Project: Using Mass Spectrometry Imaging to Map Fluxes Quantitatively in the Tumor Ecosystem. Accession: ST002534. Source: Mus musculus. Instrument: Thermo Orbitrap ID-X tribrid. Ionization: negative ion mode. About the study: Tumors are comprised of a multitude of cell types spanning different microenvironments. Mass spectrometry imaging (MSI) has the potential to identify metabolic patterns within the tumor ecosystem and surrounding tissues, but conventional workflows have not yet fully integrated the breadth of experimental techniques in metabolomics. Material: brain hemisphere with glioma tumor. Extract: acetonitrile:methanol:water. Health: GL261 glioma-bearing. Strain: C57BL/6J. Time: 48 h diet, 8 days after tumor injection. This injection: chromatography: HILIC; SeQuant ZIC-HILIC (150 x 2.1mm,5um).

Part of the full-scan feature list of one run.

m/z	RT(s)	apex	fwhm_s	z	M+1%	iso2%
834.528	41	9.1e6	7	1	45	12
885.549	41	1.7e6	7	1	51	14
416.761	41	1.5e6	7	2	58	-
325.184	41	8.8e5	9	1	17	3
311.168	41	8.0e5	9	1	14	-
788.544	41	5.3e5	7	1	48	-
883.533	41	4.7e5	7	1	43	-
857.517	41	4.6e5	7	1	49	12
786.529	41	4.3e5	7	1	46	-
810.528	41	4.1e5	7	1	40	11
339.200	41	3.6e5	9	1	19	-
747.517	41	3.5e5	7	1	44	12
92.726	41	2.8e5	7	-	-	-
838.560	41	2.6e5	7	-	-	-
832.514	41	2.6e5	7	1	57	-
760.512	41	2.0e5	7	1	47	-
76.970	41	1.7e5	13	-	-	-
882.528	41	1.6e5	7	-	-	-
865.503	41	1.4e5	7	1	61	-
473.282	41	1.2e5	7	-	-	-
878.498	41	1.2e5	7	-	-	-
393.768	41	1.1e5	7	2	61	-
888.623	41	1.1e5	7	-	-	-
797.533	41	1.1e5	7	-	-	-
404.761	41	1.1e5	7	-	-	-
769.502	41	1.1e5	7	-	-	-
806.498	41	1.0e5	7	-	-	-
392.761	41	8.4e4	7	2	52	-
881.516	41	8.2e4	7	-	-	-
418.777	41	8.2e4	7	-	-	-
465.304	41	8.1e4	7	-	-	-
673.480	41	7.4e4	7	-	-	-
489.278	41	6.0e4	7	1	30	-
332.174	41	5.8e4	7	-	-	-
379.753	41	5.6e4	7	-	-	-
773.533	41	5.6e4	7	-	-	-
808.513	41	5.3e4	7	1	57	-
721.503	41	5.2e4	5	-	-	-
112.985	41	5.2e4	18	-	-	-
92.837	41	4.9e4	9	-	-	-
415.753	41	4.4e4	7	2	30	-
283.264	43	1.4e7	10	1	19	1
327.233	43	3.0e6	10	1	23	2
303.225	43	4.5e5	10	1	19	-
103.040	43	3.9e5	11	-	-	-
331.264	43	3.0e5	8	1	20	-
305.248	43	2.9e5	10	1	23	-
297.153	43	2.8e5	10	1	23	-
309.280	43	2.2e5	8	1	22	-
199.170	43	1.7e5	7	-	-	-
329.270	43	1.6e5	10	1	22	-
265.148	43	1.4e5	10	1	14	-
269.249	43	1.4e5	10	1	17	-
173.494	43	1.2e5	8	-	-	-
303.222	43	1.1e5	7	-	-	-
311.295	43	8.3e4	8	-	-	-
301.217	43	8.1e4	10	-	-	-
298.943	43	7.7e4	7	-	-	-
92.726	43	7.3e4	9	-	-	-
239.067	43	5.0e4	7	-	-	-
70.816	43	3.8e4	8	-	-	-
303.233	45	1.8e7	10	1	21	2
255.233	45	1.4e7	10	1	17	1
281.249	45	5.9e6	10	1	18	7
279.233	45	1.1e6	10	1	14	23
236.106	45	1.1e6	8	1	11	-
253.218	45	6.1e5	8	1	17	19
248.080	45	5.4e5	7	2	25	-
239.129	45	4.3e5	8	1	10	-
195.139	45	2.4e5	7	-	-	-
313.238	45	2.1e5	10	1	23	-
293.169	45	1.6e5	8	-	-	-
301.238	45	1.4e5	10	1	30	-
329.248	45	1.3e5	10	1	29	-
307.264	45	1.0e5	10	1	29	-
309.171	45	6.1e4	8	-	-	-
277.218	45	5.7e4	8	-	-	-
267.233	45	5.1e4	10	-	-	-
75.808	45	5.1e4	10	-	-	-
297.243	45	5.1e4	8	-	-	-
249.078	45	4.0e4	8	-	-	-
607.474	45	3.8e4	7	-	-	-
227.198	45	3.4e4	7	-	-	-
293.176	46	7.6e6	8	1	17	1
199.170	46	6.7e5	7	1	12	-
221.155	46	6.7e5	10	1	16	-
227.202	46	5.9e5	10	1	17	-
213.186	46	2.1e5	8	-	-	-
220.147	46	1.5e5	10	1	27	-
241.072	46	1.0e5	8	2	26	-
241.217	46	1.0e5	8	1	17	-
171.137	46	8.7e4	7	-	-	-
157.120	46	8.1e4	8	-	-	-
746.513	46	8.1e4	8	-	-	-
790.542	46	7.9e4	12	1	60	52
271.228	46	6.3e4	10	-	-	-
229.145	46	5.6e4	7	-	-	-
772.526	46	4.9e4	8	-	-	-
327.254	46	4.9e4	12	-	-	-
173.496	46	4.0e4	13	-	-	-
